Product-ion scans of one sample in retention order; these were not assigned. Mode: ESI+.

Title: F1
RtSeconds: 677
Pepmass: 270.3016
mass | height
270.300 | 999
186.200 | 450
226.234 | 102
184.186 | 56
133.071 | 44
102.097 | 43
69.034 | 38
230.124 | 34
254.236 | 32
187.202 | 31

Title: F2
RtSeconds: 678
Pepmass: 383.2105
mass | height
383.213 | 999
323.189 | 144
209.061 | 140
325.206 | 133
223.072 | 130
181.061 | 109
381.180 | 89
237.091 | 79
149.109 | 78
205.065 | 77

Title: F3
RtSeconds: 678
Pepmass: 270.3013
mass | height
270.302 | 999
186.199 | 314
226.235 | 171
187.203 | 61
102.096 | 56
268.247 | 45
254.228 | 34
227.242 | 33
105.040 | 29
184.182 | 25

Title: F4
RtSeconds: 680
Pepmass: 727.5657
mass | height
727.567 | 999
319.177 | 712
685.438 | 410
686.442 | 186
320.180 | 103
349.188 | 55
725.579 | 51
687.442 | 46
724.567 | 28
383.362 | 26

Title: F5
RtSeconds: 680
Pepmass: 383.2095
mass | height
383.211 | 999
323.186 | 118
381.177 | 83
209.059 | 83
325.206 | 76
341.201 | 67
195.080 | 58
169.022 | 57
381.211 | 55
121.074 | 53

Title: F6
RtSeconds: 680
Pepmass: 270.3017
mass | height
270.302 | 999
186.201 | 341
226.236 | 136
102.096 | 44
268.249 | 38
227.240 | 31
254.235 | 30
148.062 | 28
100.081 | 25
187.206 | 22

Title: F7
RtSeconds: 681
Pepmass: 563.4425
mass | height
563.442 | 999
560.517 | 488
309.211 | 97
561.353 | 92
561.395 | 91
561.515 | 68
264.255 | 62
267.250 | 50
310.300 | 39
560.391 | 39

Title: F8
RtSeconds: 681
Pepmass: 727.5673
mass | height
727.566 | 999
319.176 | 659
685.437 | 324
686.440 | 114
320.180 | 110
349.188 | 88
687.444 | 55
383.361 | 47
725.588 | 42
724.586 | 38

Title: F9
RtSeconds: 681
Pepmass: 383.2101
mass | height
383.211 | 999
323.186 | 123
123.013 | 106
209.059 | 105
381.186 | 104
237.095 | 97
223.079 | 65
341.194 | 63
163.048 | 57
235.112 | 50

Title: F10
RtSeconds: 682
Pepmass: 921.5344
mass | height
625.221 | 999
626.224 | 404
627.220 | 373
643.233 | 329
644.236 | 193
645.229 | 156
919.692 | 139
921.536 | 124
903.524 | 117
628.220 | 102

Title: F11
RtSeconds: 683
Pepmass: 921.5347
mass | height
625.221 | 999
627.221 | 459
626.223 | 430
643.231 | 321
644.230 | 206
551.263 | 177
552.264 | 136
645.229 | 136
628.222 | 127
903.528 | 109

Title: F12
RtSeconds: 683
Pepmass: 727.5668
mass | height
727.565 | 999
319.177 | 864
685.438 | 656
349.190 | 322
686.442 | 245
320.181 | 136
725.600 | 79
687.438 | 70
383.358 | 49
381.345 | 46

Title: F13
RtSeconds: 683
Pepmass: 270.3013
mass | height
270.301 | 999
186.200 | 410
226.234 | 143
184.185 | 47
187.204 | 39
158.166 | 27
268.246 | 21
227.242 | 20
102.096 | 17
185.092 | 17

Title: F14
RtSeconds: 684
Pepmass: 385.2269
mass | height
385.227 | 999
383.211 | 669
325.201 | 173
383.266 | 168
323.188 | 149
181.061 | 90
133.073 | 87
255.107 | 84
197.059 | 68
123.014 | 64

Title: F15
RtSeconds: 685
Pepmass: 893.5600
mass | height
539.240 | 999
540.241 | 385
893.558 | 291
615.255 | 209
616.256 | 89
541.249 | 73
614.246 | 37

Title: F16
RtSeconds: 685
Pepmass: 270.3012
mass | height
270.301 | 999
186.201 | 298
226.235 | 218
187.205 | 85
227.240 | 55
159.094 | 25
102.098 | 25
123.017 | 24
184.188 | 22
256.247 | 19

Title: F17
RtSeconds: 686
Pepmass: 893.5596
mass | height
539.240 | 999
540.243 | 430
893.561 | 282
615.257 | 210
616.259 | 96
541.244 | 72
583.230 | 30

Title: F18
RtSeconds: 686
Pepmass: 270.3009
mass | height
270.301 | 999
186.200 | 368
102.095 | 57
226.234 | 50
268.248 | 40
254.234 | 36
227.237 | 34
81.036 | 29
238.126 | 24
184.184 | 23

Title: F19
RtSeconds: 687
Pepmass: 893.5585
mass | height
539.239 | 999
540.242 | 350
893.558 | 244
615.256 | 234
616.259 | 82
541.244 | 50

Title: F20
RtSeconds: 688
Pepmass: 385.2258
mass | height
385.226 | 999
383.210 | 917
325.201 | 171
323.186 | 170
383.266 | 130
324.191 | 120
255.105 | 106
123.012 | 87
237.097 | 86
145.077 | 80

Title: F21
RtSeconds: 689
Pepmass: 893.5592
mass | height
539.239 | 999
540.243 | 370
893.560 | 273
615.256 | 192
616.260 | 100
541.244 | 60
614.247 | 36

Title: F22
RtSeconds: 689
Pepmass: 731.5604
mass | height
349.189 | 999
731.560 | 958
350.192 | 250
729.598 | 173
161.109 | 46
728.599 | 44
381.341 | 38
383.355 | 36

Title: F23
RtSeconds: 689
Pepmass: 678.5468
mass | height
678.547 | 999
422.299 | 324
614.549 | 228
358.299 | 146
331.253 | 127
615.547 | 114
423.306 | 96
675.585 | 69
332.257 | 47
675.523 | 41

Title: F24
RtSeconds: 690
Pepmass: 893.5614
mass | height
539.240 | 999
540.242 | 368
893.561 | 271
615.256 | 187
541.245 | 81
616.259 | 60

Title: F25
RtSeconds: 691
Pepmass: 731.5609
mass | height
349.190 | 999
731.561 | 909
350.193 | 181
729.597 | 82
381.344 | 43
728.607 | 43

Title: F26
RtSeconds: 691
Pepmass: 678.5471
mass | height
678.548 | 999
422.300 | 379
614.548 | 313
615.552 | 149
358.300 | 135
423.304 | 83
359.303 | 64
331.256 | 45
675.535 | 36
676.520 | 36

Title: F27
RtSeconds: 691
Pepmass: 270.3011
mass | height
270.302 | 999
186.201 | 254
226.234 | 76
187.207 | 41
83.051 | 32
268.252 | 26
184.183 | 20
227.238 | 20
230.122 | 19
254.235 | 16

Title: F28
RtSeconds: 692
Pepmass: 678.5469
mass | height
678.548 | 999
422.300 | 419
614.547 | 252
358.296 | 199
615.554 | 161
423.303 | 110
331.253 | 105
424.298 | 57
675.516 | 41
675.591 | 32

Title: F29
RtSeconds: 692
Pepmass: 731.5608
mass | height
731.558 | 999
349.189 | 953
350.193 | 195
729.599 | 105
728.586 | 73
383.354 | 67
351.195 | 65
175.126 | 51
161.109 | 50
381.344 | 41

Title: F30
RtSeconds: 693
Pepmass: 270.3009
mass | height
270.301 | 999
186.200 | 303
226.235 | 124
102.095 | 37
268.247 | 34
187.203 | 31
227.242 | 30
114.096 | 29
158.169 | 28
184.185 | 28

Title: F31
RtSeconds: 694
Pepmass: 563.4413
mass | height
563.442 | 999
560.510 | 404
332.281 | 163
561.502 | 158
561.401 | 129
561.363 | 85
307.190 | 71
163.088 | 64
267.255 | 48
561.288 | 44

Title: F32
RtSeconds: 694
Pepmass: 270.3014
mass | height
270.301 | 999
186.201 | 365
226.235 | 105
102.095 | 41
187.203 | 29
268.247 | 26
184.185 | 25
227.237 | 23
230.118 | 19
254.082 | 18

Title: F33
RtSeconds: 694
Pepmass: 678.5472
mass | height
678.547 | 999
422.301 | 333
614.548 | 215
358.295 | 140
423.303 | 103
615.554 | 95
675.593 | 63
331.255 | 59
675.563 | 55
616.554 | 53

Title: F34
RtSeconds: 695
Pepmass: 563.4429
mass | height
563.442 | 999
560.506 | 173
332.280 | 91
561.509 | 91
307.192 | 77
561.365 | 45
147.091 | 33
145.075 | 28
333.289 | 27
267.255 | 22

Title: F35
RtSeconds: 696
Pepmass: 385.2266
mass | height
385.226 | 999
383.211 | 894
325.202 | 198
383.268 | 160
323.188 | 150
123.014 | 72
205.064 | 65
255.107 | 60
237.090 | 56
179.083 | 56

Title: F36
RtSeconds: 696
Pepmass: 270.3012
mass | height
270.301 | 999
186.200 | 260
226.235 | 156
187.203 | 84
184.187 | 42
128.116 | 35
86.062 | 28
97.066 | 26
204.043 | 25
102.097 | 25

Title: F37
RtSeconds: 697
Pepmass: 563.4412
mass | height
563.442 | 999
560.518 | 245
561.393 | 98
561.517 | 81
561.373 | 76
332.283 | 62
307.190 | 52
163.088 | 49
561.301 | 44
149.071 | 41

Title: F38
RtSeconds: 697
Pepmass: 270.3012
mass | height
270.301 | 999
186.200 | 312
226.235 | 156
227.236 | 52
187.207 | 45
102.096 | 26
83.054 | 24
69.031 | 23
114.097 | 21
97.069 | 20

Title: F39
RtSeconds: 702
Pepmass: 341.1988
mass | height
341.199 | 999
339.180 | 69
339.133 | 54
281.121 | 51
297.325 | 42
186.204 | 38
204.041 | 38
179.086 | 37
191.048 | 36
197.058 | 35

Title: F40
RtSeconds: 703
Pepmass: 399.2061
mass | height
399.207 | 999
339.185 | 38
396.453 | 33
123.013 | 26
225.054 | 23
211.074 | 22
311.142 | 22
233.062 | 20
397.303 | 20
223.073 | 19

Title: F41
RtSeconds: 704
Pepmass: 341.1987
mass | height
341.199 | 999
339.176 | 117
298.261 | 75
209.059 | 65
197.060 | 58
163.004 | 44
183.045 | 40
297.319 | 35

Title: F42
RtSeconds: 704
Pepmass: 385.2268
mass | height
383.213 | 999
385.226 | 873
323.187 | 215
383.273 | 133
325.200 | 122
295.137 | 110
324.188 | 93
183.043 | 79
237.093 | 72
123.015 | 66

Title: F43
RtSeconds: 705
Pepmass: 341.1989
mass | height
341.198 | 999
339.181 | 132
339.136 | 65
209.061 | 59
187.128 | 46
181.026 | 41
205.023 | 40
251.112 | 39
119.057 | 33
138.038 | 32

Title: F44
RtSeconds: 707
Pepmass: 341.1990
mass | height
341.200 | 999
339.180 | 172
209.058 | 84
137.032 | 80
123.014 | 67
169.097 | 60
183.040 | 44
309.119 | 40
195.079 | 37
223.076 | 37

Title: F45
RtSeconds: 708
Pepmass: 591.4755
mass | height
591.475 | 999
307.194 | 147
588.543 | 93
308.194 | 59
589.388 | 55
335.247 | 43
221.094 | 41
331.252 | 31
588.470 | 30
149.068 | 30

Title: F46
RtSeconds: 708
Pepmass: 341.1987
mass | height
341.198 | 999
339.182 | 196
209.059 | 53
183.041 | 52
296.286 | 43
179.086 | 42
107.054 | 41
186.208 | 39
101.038 | 38
204.041 | 36

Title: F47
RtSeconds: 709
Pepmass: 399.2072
mass | height
399.206 | 999
123.015 | 41
397.204 | 32
323.141 | 31
341.201 | 30
121.036 | 24
109.073 | 22
209.055 | 22
223.078 | 21
179.049 | 20

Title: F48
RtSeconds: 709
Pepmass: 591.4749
mass | height
591.476 | 999
307.193 | 234
588.547 | 189
335.246 | 116
589.421 | 102
308.192 | 74
197.056 | 65
95.017 | 63
589.561 | 62
277.125 | 54

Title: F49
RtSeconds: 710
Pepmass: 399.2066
mass | height
399.206 | 999
181.063 | 46
339.179 | 45
249.094 | 35
267.076 | 30
223.076 | 27
205.064 | 24
123.053 | 22
144.063 | 21
209.060 | 21

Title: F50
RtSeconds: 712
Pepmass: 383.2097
mass | height
383.210 | 999
323.189 | 211
325.207 | 118
209.061 | 115
341.200 | 93
181.061 | 92
163.051 | 78
381.217 | 73
323.138 | 71
123.013 | 59

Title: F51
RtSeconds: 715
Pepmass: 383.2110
mass | height
383.211 | 999
323.187 | 206
381.177 | 147
209.056 | 145
325.202 | 108
381.215 | 86
341.198 | 75
195.080 | 70
197.058 | 61
123.011 | 59

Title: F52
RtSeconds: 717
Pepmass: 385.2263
mass | height
385.227 | 999
383.211 | 768
383.268 | 160
323.182 | 145
123.013 | 113
325.202 | 88
255.103 | 71
145.075 | 63
193.068 | 51
342.198 | 48

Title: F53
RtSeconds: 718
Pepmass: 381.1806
mass | height
381.183 | 999
323.188 | 879
267.107 | 831
209.063 | 712
323.135 | 608
181.061 | 462
341.200 | 444
339.187 | 414
151.010 | 395
237.096 | 395

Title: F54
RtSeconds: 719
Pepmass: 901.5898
mass | height
591.262 | 999
901.587 | 591
623.289 | 572
592.264 | 499
624.290 | 280
563.266 | 202
869.562 | 161
531.237 | 140
622.282 | 139
593.270 | 127

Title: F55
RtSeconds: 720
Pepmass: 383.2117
mass | height
383.210 | 999
323.187 | 122
123.013 | 93
209.058 | 84
237.091 | 81
179.080 | 75
325.210 | 75
381.176 | 75
253.091 | 72
223.075 | 67

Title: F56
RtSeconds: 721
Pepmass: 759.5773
mass | height
759.577 | 999
757.576 | 175
647.452 | 147
349.191 | 83
648.456 | 49
756.595 | 37
535.326 | 32
255.198 | 31
147.090 | 30
175.126 | 26

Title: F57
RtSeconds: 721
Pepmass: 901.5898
mass | height
591.259 | 999
623.286 | 618
901.588 | 482
592.263 | 424
624.286 | 184
563.263 | 175
869.563 | 162
622.276 | 118
559.232 | 107
531.236 | 101

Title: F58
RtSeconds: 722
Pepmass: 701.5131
mass | height
293.123 | 999
701.513 | 925
294.127 | 174
699.534 | 92
317.160 | 84
359.287 | 61

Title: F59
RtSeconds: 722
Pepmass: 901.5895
mass | height
591.258 | 999
623.284 | 560
901.587 | 397
592.261 | 374
624.290 | 185
563.263 | 170
869.566 | 149
622.278 | 145
593.261 | 111
531.237 | 106

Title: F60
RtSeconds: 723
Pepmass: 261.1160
mass | height
261.116 | 999
125.053 | 45
107.023 | 26
93.038 | 25

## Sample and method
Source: Sarcophyton glaucum
MS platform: maXis
Preparation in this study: Dried coral extracted with dichloromethane-methanol (1:1); reverse-phase C18 LC, ESI positive mode on a Bruker maXis QTOF.
Extract: dichloromethane-methanol (1:1)
Material: soft coral, dried
Method: C18 reverse phase, ESI positive, maXis
Setting: marine, 5-30 m depth
Title: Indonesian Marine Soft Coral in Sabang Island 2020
